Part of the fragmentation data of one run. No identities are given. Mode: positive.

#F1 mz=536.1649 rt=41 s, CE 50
top	73.047 299.062 149.045
high	281.051 344.976
mid	91.057 266.998 167.056 283.030 225.042 265.020
low	326.967 415.036 114.073 147.066 239.096 221.085 248.989

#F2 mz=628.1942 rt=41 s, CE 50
top	73.047
high	225.043 285.010 355.071
mid	223.063 267.001 91.058 299.058 281.052 209.014 268.981
low	265.022 80.922

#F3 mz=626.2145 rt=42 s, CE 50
top	73.047
high	225.043 355.069
mid	299.063 285.010 281.051 266.999 91.057

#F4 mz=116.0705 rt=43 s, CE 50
top	70.065
mid	116.071

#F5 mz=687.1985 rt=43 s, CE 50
top	73.047
mid	149.045 91.058 361.027 74.046 360.030 225.043 285.008
low	226.044 167.056 270.974 74.051 75.043 151.043 287.009 118.000 532.346

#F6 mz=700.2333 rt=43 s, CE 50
top	299.062 285.009
high	225.043 281.052 355.070 359.030 99.044 268.981 89.060 91.057 227.115
mid	103.902

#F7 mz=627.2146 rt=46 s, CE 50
top	73.047
high	285.009 225.044
mid	91.058

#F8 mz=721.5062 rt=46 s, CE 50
top	311.036 382.867 96.947 296.230

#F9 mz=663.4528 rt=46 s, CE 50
top	495.266 327.078
high	439.203 383.141
mid	551.328 251.047
low	147.117 91.054 233.035 496.269 153.069

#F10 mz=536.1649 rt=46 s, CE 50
top	73.047 299.062
high	149.045 281.051 344.977
mid	91.057 283.031 225.043 266.999 167.056 326.964 265.020
low	221.085 114.073 359.027 415.036 223.064 239.096

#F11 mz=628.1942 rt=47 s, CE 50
top	73.047
high	285.011
mid	355.070 225.043 223.064 91.057 299.060 114.073 281.050 474.058 610.478 267.001 96.016 536.956

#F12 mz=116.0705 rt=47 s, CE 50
top	70.065
mid	116.071

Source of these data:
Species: Escherichia coli
Mass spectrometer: Thermo Orbitrap Exploris 240
Sample: strain: clinical isolate; time: 4 h; material: culture supernatant; dose: 4x MIC
Project: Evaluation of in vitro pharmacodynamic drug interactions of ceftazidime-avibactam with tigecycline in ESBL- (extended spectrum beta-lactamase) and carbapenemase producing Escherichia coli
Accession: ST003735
